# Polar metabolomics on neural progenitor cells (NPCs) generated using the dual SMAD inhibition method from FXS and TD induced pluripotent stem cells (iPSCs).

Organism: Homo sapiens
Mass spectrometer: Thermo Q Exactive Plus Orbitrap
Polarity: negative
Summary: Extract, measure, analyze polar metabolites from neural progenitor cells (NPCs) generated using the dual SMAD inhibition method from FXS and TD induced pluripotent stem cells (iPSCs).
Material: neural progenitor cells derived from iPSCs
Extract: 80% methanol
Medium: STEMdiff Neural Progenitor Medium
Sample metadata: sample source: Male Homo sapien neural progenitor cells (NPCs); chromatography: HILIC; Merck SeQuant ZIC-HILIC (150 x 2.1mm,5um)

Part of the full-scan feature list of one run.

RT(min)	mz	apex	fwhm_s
7.97	128.034	6.0e6	11
7.97	366.109	1.9e6	27
7.97	179.055	1.3e6	30
8.00	94.979	6.8e6	24
8.00	114.055	3.0e6	14
8.00	123.044	2.5e6	51
8.02	88.039	1.1e7	14
8.02	113.023	2.1e6	24
8.02	71.012	1.3e6	25
8.02	364.106	1.3e7	10
8.02	280.030	1.4e6	11
8.04	176.055	8.2e7	11
8.04	158.045	5.1e7	11
8.04	363.109	3.2e6	9
8.07	307.115	4.6e6	10
8.07	346.056	3.6e6	11
8.09	83.024	9.3e6	7
8.09	200.056	1.8e6	11
8.09	202.072	1.8e6	10
8.11	145.061	9.6e7	6
8.11	91.029	4.9e6	17
8.11	82.028	3.8e6	10
8.11	108.011	2.8e6	7
8.11	108.019	2.3e6	8
8.11	93.008	2.0e6	7
8.11	125.034	2.0e6	17
8.11	107.043	1.9e6	24
8.11	111.055	1.4e6	11
8.11	138.066	1.4e6	10
8.11	94.003	1.3e6	7
8.14	218.066	8.2e6	14
8.14	325.125	2.7e6	7
8.14	352.089	2.5e6	8
8.14	363.074	4.4e6	8
8.14	270.065	1.9e6	10
8.16	362.078	1.2e6	7
8.16	276.063	1.2e6	12
8.18	175.030	1.9e6	8
8.18	319.078	1.5e6	11
8.19	540.054	9.5e6	11
8.19	662.102	5.5e6	11
8.21	145.061	1.4e8	10
8.21	128.034	9.6e6	7
8.21	127.050	9.5e6	13
8.21	124.006	6.0e6	11
8.21	174.016	4.2e6	13
8.21	142.997	3.7e6	14
8.21	93.033	2.3e6	32
8.21	121.028	1.9e6	11
8.23	175.024	2.8e8	13
8.23	115.002	8.6e6	11
8.23	87.007	6.9e6	14
8.23	83.024	4.9e6	7
8.25	359.043	2.0e7	7
8.25	358.046	4.9e6	8
8.25	351.057	3.9e6	8
8.28	379.069	1.3e6	18
8.30	313.113	1.7e6	15
8.35	131.045	6.3e6	10
8.37	161.044	3.4e7	10
8.37	99.044	2.5e6	8
8.37	122.035	2.4e6	10
8.37	121.028	1.9e6	8
8.37	101.023	1.4e6	51
8.37	113.034	1.2e6	14
8.40	188.056	2.6e7	10
8.40	109.039	8.0e6	23
8.40	83.024	5.9e6	14
8.40	231.062	3.4e6	8
8.40	92.024	2.6e6	10
8.40	147.067	1.6e6	7
8.40	149.046	1.2e6	7
8.40	328.058	2.5e6	17
8.42	106.040	3.5e7	17
8.42	107.035	1.4e7	11
8.42	91.029	4.4e6	13
8.42	131.035	3.8e6	7
8.42	105.044	2.9e6	4
8.42	121.051	2.8e6	11
8.42	118.040	2.8e6	11
8.42	130.040	2.7e6	7
8.42	82.028	2.5e6	24
8.42	124.050	1.6e6	14
8.42	187.062	1.5e6	7
8.42	146.045	1.4e6	6
8.42	90.008	1.3e6	7
8.42	172.062	1.3e6	7
8.42	160.051	1.2e6	11
8.45	635.144	2.6e6	11
8.47	261.073	3.5e6	9
8.47	204.051	1.3e6	11
8.51	613.160	2.8e6	10
8.51	152.533	1.8e6	10
8.51	98.023	1.3e6	8
8.52	306.076	1.7e8	12
8.52	272.089	2.8e6	12
8.54	136.050	2.1e6	55
8.54	121.051	2.0e6	10
8.58	128.034	2.7e7	6
8.58	94.979	6.8e6	17
8.58	152.001	4.1e6	10
8.58	200.056	1.7e6	8
8.61	130.050	1.1e7	4
8.61	89.023	9.7e6	6
8.61	78.958	1.4e6	6
8.61	104.034	1.2e6	13
8.61	315.081	1.7e6	7
8.63	146.045	2.3e8	11
8.63	102.055	2.0e7	11
8.63	83.024	6.7e6	6
8.63	74.023	5.7e6	11
8.63	129.037	1.5e6	11
8.63	82.040	1.4e6	11
8.65	214.048	1.3e7	11
8.65	88.039	9.1e6	8
8.65	83.024	3.3e6	4
8.65	131.034	2.7e6	8
8.65	112.039	2.4e6	7
8.65	132.029	2.2e6	6
8.65	121.028	2.0e6	4
8.65	116.045	1.9e6	13
8.68	174.040	4.8e8	13
8.68	130.050	2.5e7	8
8.68	156.029	3.3e6	13
8.68	93.033	2.6e6	8
8.68	177.039	1.8e6	13
8.68	175.037	1.7e6	13
8.68	329.112	1.7e6	8
8.70	114.018	6.5e6	10
8.70	115.002	2.9e6	18
8.72	107.035	8.7e6	7
8.72	78.958	8.5e6	6
8.72	74.023	3.2e6	10
8.72	123.044	2.6e6	20
8.72	152.011	1.3e6	14
8.75	96.968	1.8e7	10
8.75	182.058	1.4e7	13
8.75	244.059	1.0e7	12
8.75	95.960	1.6e6	13
8.77	122.984	2.0e6	13
8.79	83.024	2.8e6	7
8.79	160.060	2.1e6	8
8.84	132.029	5.7e7	10
8.84	121.028	1.9e6	20
8.86	91.029	2.7e6	6
8.91	194.012	7.6e6	8
8.91	171.005	4.3e6	10
8.94	106.040	2.0e7	18
8.94	93.033	2.4e6	45
8.96	94.979	6.9e6	17
8.99	426.022	7.1e6	10
9.01	78.958	7.1e6	4
9.01	190.017	1.3e6	21
9.05	147.029	1.3e7	7
9.05	210.028	1.1e7	10
9.05	175.024	7.4e6	13
9.05	129.018	3.7e6	7
9.06	421.065	1.4e6	8
9.08	78.958	8.6e6	7
9.08	87.007	4.6e6	18
9.08	112.039	3.4e6	21
9.08	121.028	1.9e6	21
9.08	606.075	5.9e7	10
9.10	117.018	5.3e6	10
9.10	302.534	3.2e6	11
9.15	168.990	5.1e6	10
9.15	338.989	3.4e6	7
9.17	361.018	3.2e6	9
9.17	379.029	1.8e6	7
9.18	613.140	1.3e6	10
9.22	106.040	1.5e7	6
9.22	191.019	6.6e6	16
9.22	209.030	1.6e6	17
9.24	101.023	7.7e6	6
9.24	94.979	6.7e6	27
9.24	129.018	4.5e6	16
9.29	91.029	3.2e6	10
9.31	145.013	2.6e7	10
9.31	101.023	1.2e7	7
9.31	78.958	6.9e6	6
9.34	106.040	1.9e7	7
9.34	107.035	9.2e6	38
9.34	281.031	2.3e6	6
9.34	122.035	2.1e6	51
9.34	118.040	1.9e6	47
9.36	140.011	2.5e7	10
9.36	96.968	1.5e7	4
9.39	237.989	4.0e6	10
9.39	229.012	1.6e6	11
9.41	91.029	3.4e6	7
9.41	135.029	1.5e6	16
9.43	106.040	2.1e7	18
9.43	107.035	9.8e6	13
9.43	83.024	4.8e6	38
9.46	78.958	8.2e7	6
9.46	121.028	2.0e6	9
9.46	96.965	1.6e6	4
9.48	292.924	1.2e7	11
9.48	334.880	2.4e6	27
9.50	194.946	1.3e8	11
